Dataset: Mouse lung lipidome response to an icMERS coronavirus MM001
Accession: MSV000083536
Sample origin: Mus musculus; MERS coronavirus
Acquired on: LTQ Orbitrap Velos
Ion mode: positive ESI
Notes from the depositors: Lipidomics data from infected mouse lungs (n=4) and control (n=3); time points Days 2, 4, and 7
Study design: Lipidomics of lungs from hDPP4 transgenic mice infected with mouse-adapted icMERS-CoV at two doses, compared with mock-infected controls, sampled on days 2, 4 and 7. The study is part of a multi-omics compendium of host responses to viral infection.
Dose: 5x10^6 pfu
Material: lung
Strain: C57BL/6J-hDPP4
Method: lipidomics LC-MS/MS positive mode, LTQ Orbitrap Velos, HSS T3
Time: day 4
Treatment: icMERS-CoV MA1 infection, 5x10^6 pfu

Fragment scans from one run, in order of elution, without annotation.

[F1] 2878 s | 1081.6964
(381.6526 4)
(445.2089 4)
(481.6749 4)
(486.3380 7)
(520.6884 12)
(554.7520 3)
(700.6729 5)
(721.7355 6)
(730.7073 11)
(763.1655 6)
(775.9427 5)
(789.7751 5)
(816.6873 4)
(836.8114 4)
(856.8638 4)
(858.0358 5)
(861.3563 9)
(862.9121 12)
(878.8424 4)
(895.0297 4)
(951.8442 7)
(955.8788 5)
(967.3044 4)
(980.2313 4)
(994.9603 8)
(1005.6167 6)
(1018.0649 5)
(1022.0759 20)
(1022.7886 5)
(1023.9808 8)
(1031.8740 4)
(1037.8756 4)
(1045.6913 6)
(1049.8657 5)
(1063.9282 100)
(1064.9011 20)

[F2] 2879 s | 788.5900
(184.0543 32)
(185.1647 3)
(206.0826 1)
(430.1985 1)
(547.4742 1)
(548.4985 3)
(577.6300 1)
(601.6306 12)
(602.7031 18)
(603.6409 100)
(604.2596 4)
(605.5049 1)
(647.6304 40)
(648.6929 1)
(665.6895 1)
(690.6135 5)
(703.5964 9)
(728.7761 2)
(730.7006 21)
(744.8625 1)
(745.7063 1)
(756.6700 2)
(769.7295 2)
(770.6893 14)
(771.7635 4)

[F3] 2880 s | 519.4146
(169.1933 1)
(170.1664 1)
(184.1125 2)
(195.1087 2)
(222.1916 4)
(235.2820 1)
(237.2975 1)
(241.1478 2)
(262.3185 10)
(281.0894 5)
(297.2719 3)
(313.6987 1)
(355.3665 4)
(356.3255 5)
(357.1950 9)
(388.3638 3)
(415.4921 3)
(429.2848 2)
(430.4570 3)
(431.3270 5)
(432.6807 2)
(459.4526 5)
(460.4979 2)
(461.4420 7)
(462.4524 2)
(463.4589 2)
(473.6741 2)
(474.8067 2)
(475.5282 3)
(483.5581 6)
(488.5716 2)
(491.8532 2)
(501.5567 100)
(502.5616 11)
(503.4127 2)
(511.0885 6)

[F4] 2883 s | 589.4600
(147.1335 7)
(151.1560 4)
(161.1840 5)
(175.2168 5)
(189.1980 4)
(205.2035 4)
(211.1393 3)
(259.1926 4)
(277.1964 12)
(319.3835 50)
(327.3228 4)
(333.3362 9)
(335.3638 5)
(337.3773 4)
(349.2807 4)
(459.6571 3)
(495.3522 4)
(497.6936 5)
(513.4194 9)
(530.5556 6)
(531.5512 49)
(533.5930 10)
(543.7596 5)
(544.5474 4)
(547.5845 5)
(553.7533 9)
(554.4996 5)
(557.8372 5)
(570.7234 14)
(571.6584 100)
(572.6282 10)
(581.1185 3)

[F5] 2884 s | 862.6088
(621.5964 1)
(622.4719 1)
(677.0665 2)
(677.7236 100)
(679.6371 1)
(730.7720 6)
(731.7305 28)
(764.7931 3)
(803.6703 1)
(804.8180 2)
(827.7589 1)
(830.8395 1)
(844.8259 14)
(845.8564 2)

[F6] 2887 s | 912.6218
(255.2255 7)
(368.2697 5)
(417.3924 4)
(554.0822 4)
(577.6757 18)
(578.5361 5)
(603.7761 7)
(609.4195 4)
(628.4698 5)
(631.7565 4)
(647.4875 5)
(651.6804 7)
(652.6698 54)
(671.1509 5)
(672.3096 5)
(719.7294 4)
(727.7103 100)
(741.7450 6)
(742.7002 5)
(744.7605 4)
(778.6495 6)
(780.7183 8)
(781.6561 25)
(791.6926 4)
(794.6119 5)
(811.2760 7)
(814.9170 6)
(836.8142 4)
(852.6013 7)
(853.6053 6)
(854.7419 49)
(859.2611 5)
(882.8888 5)
(894.7660 43)
(895.7483 17)
(903.6108 4)

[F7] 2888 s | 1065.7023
(265.3271 21)
(266.3191 7)
(434.2448 3)
(502.6633 8)
(503.6743 16)
(504.6620 14)
(519.8969 7)
(520.6239 40)
(521.6678 63)
(522.6008 47)
(651.7864 10)
(683.8160 13)
(684.7589 7)
(741.8986 3)
(768.6989 4)
(783.0499 7)
(784.9397 4)
(793.7914 6)
(797.5043 4)
(844.8087 4)
(845.7042 8)
(846.7480 44)
(861.8738 3)
(862.8070 16)
(877.7852 4)
(932.0873 4)
(962.8129 4)
(1005.5118 7)
(1006.1616 6)
(1008.0402 10)
(1030.0499 11)
(1031.9072 4)
(1047.2809 10)
(1047.9568 100)
(1048.9113 8)
(1059.4944 4)

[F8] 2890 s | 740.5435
(304.3305 4)
(359.2764 4)
(361.3081 3)
(364.2969 19)
(377.3633 33)
(404.3921 5)
(419.2887 3)
(420.4341 4)
(439.2747 5)
(441.3972 4)
(500.4682 7)
(551.7020 18)
(552.6819 4)
(553.6623 7)
(555.7434 5)
(597.5527 5)
(598.5413 3)
(599.6201 45)
(604.7048 6)
(638.4873 3)
(639.5927 3)
(647.5537 14)
(664.3612 3)
(679.5989 6)
(680.7412 4)
(681.4841 9)
(682.6324 13)
(684.6450 3)
(695.5408 100)
(696.5391 4)
(704.7242 6)
(706.1741 4)
(708.8378 4)
(711.0117 3)
(722.5859 91)
(723.4955 34)

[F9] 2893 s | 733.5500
(104.1071 1)
(124.9997 5)
(184.0730 100)
(185.0767 26)
(186.0774 18)
(187.0808 2)

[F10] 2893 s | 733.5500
(184.0646 100)
(185.0300 29)
(186.0399 13)
(187.0652 1)
(675.6194 1)
(715.6765 2)

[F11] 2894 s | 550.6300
(123.1120 10)
(125.1450 4)
(137.1450 9)
(139.1505 3)
(165.1512 5)
(239.2966 100)
(240.2251 2)
(257.2909 2)
(495.4885 2)
(522.5900 1)
(532.7081 6)
(533.6400 2)

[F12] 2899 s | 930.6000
(396.4761 7)
(469.4011 7)
(470.7562 9)
(484.5531 14)
(600.5527 7)
(606.5984 7)
(611.4692 7)
(617.8231 9)
(623.7828 17)
(627.6319 14)
(635.6147 6)
(652.8031 10)
(669.4926 7)
(679.3881 10)
(689.6365 6)
(730.7094 7)
(731.7764 11)
(744.8125 7)
(776.8608 7)
(813.8351 6)
(817.9541 6)
(831.7336 7)
(854.8796 15)
(855.9230 6)
(869.0151 6)
(871.0258 18)
(871.7660 10)
(872.8291 24)
(873.7678 7)
(893.8317 11)
(895.8389 6)
(898.7506 12)
(904.2944 7)
(912.7817 100)
(913.7924 31)
(921.5282 9)
